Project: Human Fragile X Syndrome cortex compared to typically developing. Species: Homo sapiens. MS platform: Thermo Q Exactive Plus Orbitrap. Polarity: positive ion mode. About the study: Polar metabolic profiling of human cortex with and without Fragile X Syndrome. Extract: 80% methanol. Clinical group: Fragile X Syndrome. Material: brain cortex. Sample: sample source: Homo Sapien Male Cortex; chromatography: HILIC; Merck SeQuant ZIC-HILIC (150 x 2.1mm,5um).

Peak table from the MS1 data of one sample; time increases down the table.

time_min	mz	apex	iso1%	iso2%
11.15	988.290	1.3e5	-	-
11.15	295.059	1.2e5	-	-
11.15	932.550	1.1e5	127	-
11.15	95.086	6.4e4	-	-
11.15	158.083	5.7e4	-	-
11.15	143.154	5.0e4	-	-
11.15	341.003	4.6e4	-	-
11.18	988.524	5.6e5	-	-
11.18	933.608	3.9e5	-	-
11.18	933.997	3.9e5	-	-
11.18	884.840	2.3e5	-	-
11.18	884.524	2.2e5	-	-
11.18	627.201	1.9e5	-	-
11.18	202.997	1.4e5	-	-
11.18	987.761	1.3e5	-	-
11.18	840.448	1.2e5	-	-
11.18	987.584	9.9e4	-	-
11.18	932.997	9.2e4	-	-
11.18	164.128	8.8e4	-	-
11.18	987.819	7.8e4	-	-
11.18	262.888	7.5e4	-	-
11.18	83.086	5.9e4	-	-
11.18	277.199	5.1e4	-	-
11.18	198.943	5.1e4	-	-
11.20	988.349	2.2e5	-	-
11.20	884.999	2.0e5	-	-
11.20	142.939	2.0e5	-	-
11.20	987.465	1.4e5	-	-
11.20	885.051	1.3e5	-	-
11.20	840.399	1.2e5	-	-
11.20	256.030	7.5e4	-	-
11.20	210.197	6.8e4	-	-
11.23	933.663	5.4e5	-	-
11.23	988.584	5.2e5	-	-
11.23	884.945	1.5e5	-	-
11.23	840.499	1.3e5	-	-
11.23	989.113	1.3e5	-	-
11.23	934.220	1.1e5	-	-
11.23	987.642	8.6e4	-	-
11.23	931.551	5.3e4	-	-
11.23	933.160	5.3e4	-	-
11.23	110.060	4.7e4	-	-
11.25	988.643	5.7e5	-	-
11.25	933.941	5.5e5	-	-
11.25	988.760	4.3e5	19	-
11.25	215.016	3.6e5	-	-
11.25	884.629	3.2e5	-	-
11.25	988.407	2.9e5	-	-
11.25	934.109	2.4e5	-	-
11.25	989.055	2.1e5	-	-
11.25	933.440	1.9e5	-	-
11.25	840.649	1.4e5	-	-
11.25	935.051	1.2e5	-	-
11.25	840.349	9.6e4	-	-
11.25	212.106	4.8e4	-	-
11.27	884.682	3.5e5	-	-
11.27	989.879	1.6e5	-	-
11.27	987.877	1.5e5	-	-
11.27	269.211	8.7e4	-	-
11.27	932.608	7.7e4	123	-
11.27	213.160	7.2e4	-	-
11.30	988.819	5.2e5	-	-
11.30	933.496	2.7e5	242	-
11.30	932.719	1.9e5	-	-
11.30	840.598	1.2e5	-	-
11.30	464.081	1.2e5	-	-
11.30	883.785	9.5e4	-	-
11.30	987.700	8.5e4	-	-
11.30	117.102	6.7e4	-	-
11.32	933.552	3.5e5	165	-
11.32	934.053	2.8e5	-	-
11.32	884.470	1.8e5	-	-
11.32	884.893	1.7e5	-	-
11.32	840.249	9.2e4	-	-
11.32	934.995	7.8e4	-	-
11.35	988.937	3.5e5	-	-
11.35	883.682	1.2e5	-	-
11.35	987.523	9.5e4	-	-
11.35	241.180	5.1e4	-	-
11.37	988.878	4.8e5	-	-
11.37	988.465	4.7e5	-	-
11.37	884.577	3.6e5	-	-
11.37	988.996	2.8e5	-	-
11.37	884.787	2.8e5	-	-
11.37	932.829	1.6e5	-	-
11.37	97.992	1.2e5	-	-
11.37	934.939	1.1e5	-	-
11.37	884.365	1.1e5	-	-
11.37	932.774	9.8e4	-	-
11.37	205.086	8.7e4	-	-
11.37	103.956	6.8e4	-	-
11.37	152.057	6.1e4	-	-
11.37	125.107	5.6e4	-	-
11.40	933.112	7.3e4	-	-
11.40	83.015	5.4e4	-	-
11.42	606.084	1.0e5	-	-
11.42	144.138	7.7e4	-	-
11.45	884.734	3.5e5	-	-
11.45	934.163	1.8e5	-	-
11.45	112.087	1.1e5	-	-
11.45	220.925	7.5e4	-	-
11.47	191.139	1.4e5	-	-
11.49	218.150	4.2e5	-	-
11.49	95.061	1.1e5	-	-
11.52	115.087	4.6e5	-	-
11.52	760.213	2.5e5	-	-
11.52	714.724	1.1e5	-	-
11.54	691.103	4.4e5	-	-
11.54	634.205	1.5e5	-	-
11.57	670.806	5.1e5	-	-
11.57	735.495	5.0e5	-	-
11.57	670.835	4.9e5	-	-
11.57	670.717	4.6e5	-	-
11.57	735.591	4.2e5	-	-
11.57	651.670	4.2e5	-	-
11.57	691.164	4.1e5	-	-
11.57	651.727	3.2e5	-	-
11.57	786.287	3.1e5	-	-
11.57	670.923	3.0e5	-	-
11.57	814.227	2.9e5	-	-
11.57	814.262	2.3e5	-	-
11.57	651.526	2.2e5	-	-
11.57	876.939	2.1e5	-	-
11.57	759.846	1.6e5	-	-
11.57	759.944	1.1e5	-	-
11.59	670.865	4.8e5	-	-
11.59	691.073	4.7e5	-	-
11.59	690.982	3.4e5	-	-
11.59	712.699	3.1e5	-	-
11.59	712.542	2.9e5	-	-
11.59	911.932	2.7e5	-	-
11.59	633.624	1.9e5	-	-
11.59	949.886	1.8e5	-	-
11.59	713.355	1.4e5	-	-
11.62	735.625	4.1e5	-	-
11.62	651.612	4.1e5	-	-
11.62	735.562	3.6e5	-	-
11.62	712.761	3.2e5	-	-
11.62	760.245	3.1e5	-	-
11.62	633.540	3.1e5	-	-
11.62	786.357	2.6e5	-	-
11.62	786.185	2.5e5	-	-
11.62	712.794	2.4e5	-	-
11.62	633.512	2.3e5	-	-
11.62	786.253	2.1e5	-	-
11.62	991.054	2.1e5	-	-
11.62	735.042	2.1e5	-	-
11.62	633.679	1.8e5	-	-
11.62	876.663	1.3e5	-	-
11.62	814.443	1.2e5	-	-
11.62	424.102	7.6e4	-	-
11.64	735.754	4.0e5	-	-
11.64	651.698	3.7e5	-	-
11.64	651.640	3.7e5	-	-
11.64	735.689	3.6e5	-	-
11.64	712.730	3.3e5	-	-
11.64	690.800	2.5e5	176	-
11.64	844.534	2.3e5	-	-
11.64	651.756	2.0e5	-	-
11.64	760.013	2.0e5	-	-
11.64	690.920	2.0e5	171	-
11.64	712.512	1.8e5	-	-
11.64	712.480	1.7e5	-	-
11.64	651.869	1.4e5	-	-
11.64	651.070	1.4e5	-	-
11.64	691.769	1.3e5	-	-
11.64	673.216	1.3e5	-	-
11.64	714.477	1.2e5	-	-
11.66	712.605	5.5e5	-	-
11.66	735.658	5.2e5	-	-
11.66	786.323	5.0e5	-	-
11.66	735.721	4.2e5	-	-
11.66	760.078	3.9e5	-	-
11.66	691.012	3.7e5	-	-
11.66	651.583	3.4e5	-	-
11.66	691.224	3.2e5	-	-
11.66	735.528	3.1e5	-	-
11.66	651.555	3.1e5	-	-
11.66	735.462	3.0e5	-	-
11.66	760.278	2.4e5	-	-
11.66	911.852	2.3e5	-	-
11.66	712.574	2.1e5	-	-
11.66	651.183	2.0e5	-	-
11.66	786.219	2.0e5	-	-
11.66	691.376	1.5e5	-	-
11.66	735.884	1.5e5	-	-
11.66	844.568	1.4e5	-	-
11.66	688.801	1.0e5	-	-
11.69	760.112	4.5e5	-	-
11.69	670.688	4.2e5	-	-
11.69	760.046	3.9e5	-	-
11.69	712.825	3.8e5	-	-
11.69	759.978	3.2e5	-	-
11.69	670.894	3.2e5	-	-
11.69	814.406	2.9e5	-	-
11.69	844.346	2.4e5	-	-
11.69	760.179	2.4e5	-	-
11.69	690.951	2.2e5	132	-
11.69	844.420	1.3e5	-	-
11.69	164.930	9.6e4	-	-
11.69	616.578	8.1e4	-	-
11.71	691.041	5.0e5	-	-
11.71	673.156	3.1e5	-	-
11.71	633.567	3.0e5	-	-
11.71	814.298	2.4e5	-	-
11.71	653.983	2.1e5	-	-
11.74	670.777	5.4e5	-	-
11.74	844.458	2.5e5	-	-
11.74	760.146	2.0e5	-	-
11.74	652.325	2.0e5	-	-
11.74	786.149	1.8e5	-	-
11.74	814.477	1.6e5	-	-
11.74	672.601	1.5e5	-	-
11.74	737.012	1.4e5	-	-
11.76	712.637	4.9e5	-	-
11.76	759.349	1.4e5	-	-
11.76	672.099	1.1e5	-	-
11.78	691.317	2.4e5	-	-
11.78	933.886	1.9e5	-	-
11.78	671.013	1.7e5	-	-
11.78	735.817	1.6e5	-	-
11.81	189.135	4.6e5	-	-
11.81	670.630	2.8e5	-	-
11.81	693.557	2.2e5	-	-
11.83	762.779	1.5e5	-	-
11.86	142.948	1.5e5	-	-
11.86	714.726	1.2e5	-	-
11.86	633.652	1.1e5	-	-
11.88	651.128	1.1e5	-	-
11.88	158.083	6.3e4	-	-
11.93	162.132	3.9e5	-	-
11.93	651.784	2.1e5	-	-
11.93	884.735	1.0e5	-	-
11.95	215.154	4.0e5	-	-
11.98	220.925	9.9e4	-	-
12.03	705.222	2.4e5	-	-
12.05	650.821	1.5e5	-	-
12.05	714.810	1.2e5	-	-
12.08	735.430	1.0e5	-	-
12.08	252.134	8.5e4	-	-
12.10	651.282	5.6e4	-	-
12.13	988.466	1.2e5	-	-
12.13	884.942	1.1e5	-	-
12.15	159.100	7.1e4	-	-
12.17	712.668	1.4e5	-	-
12.17	988.406	1.4e5	-	-
12.17	769.333	1.2e5	-	-
12.17	651.669	6.7e4	-	-
12.17	159.149	6.2e4	-	-
12.20	705.138	2.4e5	-	-
12.20	705.055	2.1e5	-	-
12.20	884.630	1.5e5	-	-
12.20	659.748	8.5e4	-	-
12.20	691.196	7.6e4	-	-
12.20	161.096	5.9e4	-	-
12.22	157.170	4.7e5	-	-
12.22	988.525	2.7e5	-	-
12.22	988.583	1.8e5	-	-
12.22	650.975	1.8e5	-	-
12.22	659.824	1.3e5	-	-
12.22	487.213	1.1e5	-	-
12.22	275.207	9.7e4	-	-
12.22	158.083	9.3e4	-	-
12.25	769.241	1.4e5	-	-
12.25	769.059	1.2e5	-	-
12.25	714.642	1.1e5	-	-
12.25	988.347	9.0e4	-	-
12.25	112.095	5.8e4	-	-
12.27	735.689	9.9e4	-	-
12.27	113.060	5.0e4	-	-
12.30	884.577	1.2e5	-	-
12.30	714.391	9.0e4	-	-
12.30	705.557	6.3e4	-	-
12.30	316.284	5.6e4	-	-
12.32	705.389	1.6e5	-	-
12.32	650.898	1.6e5	-	-
12.32	182.165	6.8e4	-	-
12.32	604.477	6.4e4	-	-
12.32	612.695	5.8e4	-	-
12.34	705.306	1.6e5	-	-
12.34	193.134	6.3e4	-	-
12.37	844.493	7.6e4	-	-
12.37	118.082	5.4e4	-	-
12.39	279.101	5.1e4	-	-
12.42	933.997	1.0e5	-	-
12.42	670.864	8.4e4	-	-
12.42	760.079	8.3e4	-	-
12.42	83.086	6.3e4	-	-
12.42	373.322	5.4e4	-	-
12.42	147.168	4.9e4	-	-
12.44	933.606	1.1e5	-	-
12.44	659.902	1.1e5	-	-
12.44	704.886	1.1e5	-	-
12.47	988.761	1.6e5	-	-
12.47	932.883	1.2e5	-	-
12.47	210.197	6.6e4	-	-
12.47	215.223	5.9e4	-	-
12.49	988.819	2.0e5	-	-
12.49	143.118	1.0e5	-	-
12.49	157.134	6.6e4	-	-
12.49	125.107	6.3e4	-	-
12.51	271.143	1.9e5	-	-
12.51	704.971	1.8e5	-	-
12.51	814.333	8.3e4	-	-
12.51	204.171	7.1e4	-	-
12.54	214.155	1.5e5	-	-
12.54	934.051	1.3e5	-	-
12.54	254.147	1.1e5	-	-
12.56	94.066	9.5e4	-	-
12.56	714.809	8.6e4	-	-
12.56	167.082	7.3e4	-	-
12.56	691.072	7.2e4	-	-
12.59	304.066	3.0e5	-	-
12.59	933.884	2.7e5	-	-
12.59	659.747	1.4e5	-	-
12.59	360.033	1.2e5	-	-
12.59	286.056	1.1e5	-	-
12.59	147.107	9.6e4	-	-
12.59	215.139	7.9e4	-	-
12.59	147.118	7.0e4	-	-
12.59	659.978	6.9e4	-	-
12.59	212.084	5.7e4	-	-
12.59	130.091	5.4e4	-	-
12.59	197.128	4.7e4	-	-
12.61	191.103	3.9e5	-	-
12.61	367.134	3.1e5	-	-
12.61	884.736	1.3e5	-	-
12.61	769.333	1.0e5	-	-
12.61	670.775	8.8e4	-	-
12.61	212.106	8.5e4	-	-
12.61	212.055	8.2e4	-	-
12.61	184.073	7.8e4	-	-
12.61	443.253	7.4e4	-	-
12.64	769.150	1.9e5	-	-
12.64	366.040	1.4e5	-	-
12.64	148.110	1.3e5	-	-
12.64	884.522	1.1e5	-	-
12.64	101.108	1.0e5	-	-
12.64	194.045	9.2e4	-	-
12.64	258.061	7.9e4	-	-
12.64	226.086	6.6e4	-	-
12.66	358.200	3.4e5	-	-
12.66	933.663	2.3e5	-	-
12.66	218.186	1.9e5	-	-
12.66	276.071	1.2e5	-	-
12.66	172.112	5.6e4	-	-
12.68	210.109	1.6e5	-	-
12.68	714.893	1.4e5	-	-
12.68	267.059	6.3e4	-	-
12.71	651.206	1.6e5	-	-
12.71	988.935	1.2e5	-	-
12.71	147.108	1.0e5	-	-
12.71	112.076	8.5e4	-	-
12.71	315.188	6.8e4	-	-
12.73	933.607	1.6e5	-	-
12.73	209.075	1.2e5	-	-
12.73	185.069	8.6e4	-	-
12.73	156.138	5.3e4	-	-
12.76	191.077	3.5e5	-	-
12.76	705.472	1.3e5	-	-
12.76	659.824	8.0e4	-	-
12.78	250.051	2.0e5	-	-
12.78	303.214	1.8e5	-	-
12.78	215.223	7.3e4	-	-
12.78	142.086	5.5e4	-	-
12.81	255.097	2.2e5	-	-
12.81	933.497	1.5e5	68	-
12.81	604.764	8.2e4	-	-
12.81	714.725	8.0e4	-	-
12.81	118.091	6.6e4	-	-
12.81	83.050	5.2e4	-	-
12.81	99.092	4.7e4	-	-
12.83	651.052	1.8e5	-	-
12.83	670.864	1.2e5	-	-
12.83	107.071	7.0e4	-	-
12.83	156.102	5.3e4	-	-
12.85	231.069	6.5e4	-	-
12.85	136.084	5.5e4	-	-
12.88	146.081	5.6e4	-	-
12.90	988.466	1.1e5	-	-
12.90	735.690	1.0e5	-	-
12.90	128.107	7.3e4	-	-
12.90	96.045	7.1e4	-	-
12.93	203.007	7.3e4	-	-
12.93	277.199	6.1e4	-	-
12.98	164.128	4.8e4	-	-
13.00	72.045	5.0e4	-	-
13.00	122.007	4.9e4	-	-
13.02	651.285	8.2e4	-	-
13.02	123.081	5.1e4	-	-
13.05	748.603	7.1e4	-	-
13.07	714.892	9.5e4	-	-
13.07	102.013	5.8e4	-	-
13.12	175.111	3.4e5	-	-
13.12	175.108	1.4e5	-	-
13.22	219.109	4.9e5	-	-
13.22	175.113	4.6e5	-	-
13.22	651.053	1.7e5	-	-
13.22	650.976	1.5e5	-	-
13.22	651.206	1.5e5	-	-
